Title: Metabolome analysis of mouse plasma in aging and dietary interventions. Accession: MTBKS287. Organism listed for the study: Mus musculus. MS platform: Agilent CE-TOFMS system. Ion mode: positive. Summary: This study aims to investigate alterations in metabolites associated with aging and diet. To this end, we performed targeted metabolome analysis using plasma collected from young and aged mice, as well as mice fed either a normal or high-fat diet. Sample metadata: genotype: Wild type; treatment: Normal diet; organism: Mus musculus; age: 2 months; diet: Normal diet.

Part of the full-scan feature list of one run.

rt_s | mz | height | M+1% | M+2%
830 | 184.170 | 1.2e4 | - | -
830 | 66.559 | 4.6e3 | - | -
830 | 68.022 | 4.1e3 | - | -
833 | 65.799 | 1.2e4 | - | -
833 | 224.151 | 1.0e4 | - | -
833 | 112.039 | 3.2e3 | - | -
833 | 67.238 | 2.8e3 | - | -
835 | 66.249 | 8.0e3 | - | -
835 | 68.076 | 2.6e3 | - | -
836 | 97.171 | 3.7e3 | - | -
836 | 66.823 | 3.6e3 | - | -
837 | 66.029 | 8.5e3 | - | -
837 | 251.073 | 2.8e3 | - | -
837 | 83.149 | 2.6e3 | - | -
837 | 87.084 | 2.4e3 | - | -
838 | 66.427 | 6.0e3 | - | -
838 | 67.389 | 2.4e3 | - | -
839 | 66.662 | 4.1e3 | - | -
839 | 66.898 | 3.2e3 | - | -
839 | 64.980 | 2.8e3 | - | -
841 | 67.209 | 3.0e3 | - | -
842 | 197.229 | 2.3e3 | - | -
843 | 66.690 | 4.2e3 | - | -
843 | 385.291 | 2.6e3 | - | -
843 | 67.356 | 2.5e3 | - | -
845 | 65.822 | 1.1e4 | - | -
845 | 68.023 | 4.1e3 | - | -
845 | 97.172 | 5.5e3 | - | -
846 | 66.709 | 4.1e3 | - | -
847 | 66.936 | 3.1e3 | - | -
847 | 413.323 | 3.8e3 | - | -
847 | 297.239 | 2.7e3 | - | -
848 | 65.996 | 8.7e3 | - | -
848 | 66.230 | 7.9e3 | - | -
848 | 67.030 | 3.1e3 | - | -
849 | 162.995 | 3.6e3 | - | -
849 | 101.009 | 2.7e3 | - | -
849 | 162.990 | 4.3e3 | - | -
850 | 267.228 | 2.4e3 | - | -
850 | 164.984 | 2.2e3 | - | -
851 | 135.027 | 3.6e3 | - | -
852 | 129.033 | 9.6e3 | - | -
853 | 66.160 | 1.3e4 | - | -
853 | 116.997 | 4.5e3 | - | -
853 | 66.606 | 4.4e3 | - | -
853 | 64.020 | 2.6e3 | - | -
854 | 184.170 | 2.8e3 | - | -
855 | 243.188 | 2.7e3 | - | -
856 | 66.024 | 8.5e3 | - | -
856 | 68.072 | 2.7e3 | - | -
856 | 67.257 | 2.7e3 | - | -
856 | 97.216 | 2.4e3 | - | -
857 | 68.021 | 3.8e3 | - | -
857 | 64.980 | 2.8e3 | - | -
858 | 66.639 | 4.4e3 | - | -
858 | 93.054 | 4.0e3 | - | -
859 | 385.291 | 2.4e3 | - | -
860 | 203.078 | 3.5e3 | - | -
860 | 67.190 | 3.2e3 | - | -
860 | 87.080 | 2.4e3 | - | -
861 | 202.480 | 3.2e3 | - | -
861 | 129.029 | 1.1e4 | - | -
863 | 66.644 | 4.1e3 | - | -
863 | 66.181 | 1.2e4 | - | -
863 | 135.028 | 3.7e3 | - | -
863 | 165.014 | 2.5e3 | - | -
863 | 67.370 | 2.3e3 | - | -
865 | 116.996 | 5.3e3 | - | -
865 | 87.078 | 2.5e3 | - | -
865 | 107.069 | 3.3e3 | - | -
867 | 129.033 | 1.0e4 | - | -
870 | 65.874 | 1.0e4 | - | -
870 | 93.050 | 4.5e3 | - | -
870 | 67.219 | 3.0e3 | - | -
871 | 66.024 | 8.7e3 | - | -
871 | 66.658 | 4.2e3 | - | -
873 | 162.990 | 4.1e3 | - | -
873 | 182.033 | 3.0e3 | - | -
873 | 165.007 | 2.5e3 | - | -
873 | 297.239 | 2.5e3 | 25 | -
873 | 68.019 | 3.8e3 | - | -
874 | 83.149 | 2.6e3 | - | -
875 | 97.211 | 2.4e3 | - | -
876 | 205.196 | 8.0e3 | - | -
876 | 267.234 | 2.3e3 | - | -
877 | 55.037 | 1.0e4 | - | -
877 | 311.254 | 4.5e3 | - | -
877 | 66.917 | 3.3e3 | - | -
877 | 68.076 | 2.4e3 | - | -
879 | 135.024 | 3.5e3 | - | -
879 | 67.186 | 3.2e3 | - | -
879 | 297.239 | 2.9e3 | - | -
880 | 93.053 | 4.0e3 | - | -
880 | 165.007 | 2.7e3 | - | -
882 | 425.213 | 6.0e3 | - | -
882 | 107.073 | 3.4e3 | - | -
882 | 487.359 | 3.0e3 | - | -
883 | 311.260 | 4.2e3 | - | -
883 | 66.822 | 3.6e3 | - | -
883 | 87.081 | 2.5e3 | - | -
883 | 66.691 | 4.1e3 | - | -
883 | 64.952 | 2.4e3 | - | -
884 | 129.033 | 1.0e4 | - | -
884 | 65.930 | 9.7e3 | - | -
884 | 355.281 | 6.2e3 | - | -
885 | 67.025 | 3.3e3 | - | -
885 | 66.794 | 3.7e3 | - | -
886 | 216.197 | 3.6e3 | - | -
887 | 66.024 | 8.4e3 | - | -
887 | 93.050 | 4.2e3 | - | -
887 | 311.254 | 4.1e3 | - | -
887 | 68.023 | 3.9e3 | - | -
887 | 267.228 | 2.3e3 | - | -
888 | 67.337 | 2.6e3 | - | -
889 | 165.007 | 2.6e3 | - | -
889 | 66.196 | 9.5e3 | - | -
890 | 182.032 | 3.2e3 | - | -
890 | 101.009 | 2.5e3 | - | -
891 | 429.319 | 2.3e3 | - | -
892 | 129.029 | 1.2e4 | - | -
892 | 104.071 | 5.3e3 | - | -
893 | 55.037 | 1.0e4 | - | -
893 | 107.073 | 3.3e3 | - | -
893 | 66.907 | 3.3e3 | - | -
894 | 66.662 | 4.0e3 | - | -
895 | 297.238 | 2.7e3 | - | -
895 | 244.097 | 2.5e3 | - | -
895 | 165.015 | 2.8e3 | - | -
896 | 93.054 | 4.0e3 | - | -
897 | 68.020 | 4.0e3 | - | -
897 | 164.984 | 2.7e3 | - | -
897 | 87.079 | 2.7e3 | - | -
898 | 203.084 | 2.5e3 | - | -
899 | 311.254 | 4.8e3 | - | -
900 | 182.038 | 2.5e3 | - | -
900 | 67.451 | 2.3e3 | - | -
901 | 413.323 | 3.9e3 | - | -
902 | 182.033 | 3.0e3 | - | -
903 | 297.245 | 2.5e3 | - | -
903 | 83.149 | 2.5e3 | - | -
903 | 201.117 | 2.4e3 | - | -
903 | 165.015 | 2.9e3 | - | -
903 | 67.408 | 2.4e3 | - | -
904 | 68.018 | 4.2e3 | - | -
905 | 162.995 | 3.8e3 | - | -
905 | 87.084 | 2.4e3 | - | -
906 | 137.032 | 2.6e3 | - | -
907 | 311.254 | 4.2e3 | - | -
907 | 101.009 | 2.7e3 | - | -
908 | 165.008 | 2.8e3 | - | -
909 | 66.446 | 5.7e3 | - | -
909 | 64.018 | 2.7e3 | - | -
909 | 68.998 | 5.8e3 | - | -
909 | 67.026 | 3.2e3 | - | -
910 | 101.013 | 2.5e3 | - | -
911 | 66.813 | 3.5e3 | - | -
912 | 66.182 | 1.2e4 | - | -
912 | 93.050 | 4.2e3 | - | -
912 | 107.072 | 3.4e3 | - | -
913 | 66.728 | 4.0e3 | - | -
913 | 66.700 | 4.2e3 | - | -
913 | 66.766 | 3.9e3 | - | -
913 | 67.162 | 3.9e3 | - | -
914 | 162.995 | 3.7e3 | - | -
914 | 267.234 | 2.3e3 | - | -
915 | 55.037 | 1.0e4 | - | -
917 | 93.054 | 4.4e3 | - | -
917 | 66.343 | 6.5e3 | - | -
918 | 66.024 | 9.0e3 | - | -
918 | 65.991 | 8.8e3 | - | -
918 | 311.254 | 4.5e3 | - | -
918 | 64.975 | 2.6e3 | - | -
919 | 129.033 | 1.1e4 | - | -
919 | 66.309 | 6.9e3 | - | -
919 | 385.291 | 2.4e3 | - | -
919 | 164.984 | 2.3e3 | - | -
920 | 137.032 | 2.6e3 | - | -
921 | 116.996 | 4.4e3 | - | -
922 | 240.145 | 2.4e3 | - | -
923 | 107.064 | 4.7e3 | - | -
923 | 66.945 | 3.2e3 | - | -
924 | 68.076 | 2.5e3 | - | -
925 | 182.038 | 2.6e3 | - | -
925 | 66.160 | 1.2e4 | - | -
925 | 93.050 | 4.2e3 | - | -
925 | 182.033 | 2.8e3 | - | -
927 | 116.996 | 4.8e3 | - | -
927 | 246.210 | 4.2e3 | - | -
927 | 87.080 | 2.6e3 | - | -
927 | 166.066 | 2.4e3 | - | -
928 | 66.644 | 4.2e3 | - | -
929 | 252.180 | 6.1e3 | - | -
929 | 72.082 | 5.6e3 | - | -
930 | 107.069 | 3.7e3 | - | -
931 | 66.544 | 4.9e3 | - | -
932 | 67.256 | 2.7e3 | - | -
932 | 64.877 | 2.3e3 | - | -
935 | 55.037 | 9.9e3 | - | -
935 | 59.050 | 2.6e3 | - | -
935 | 66.770 | 3.9e3 | - | -
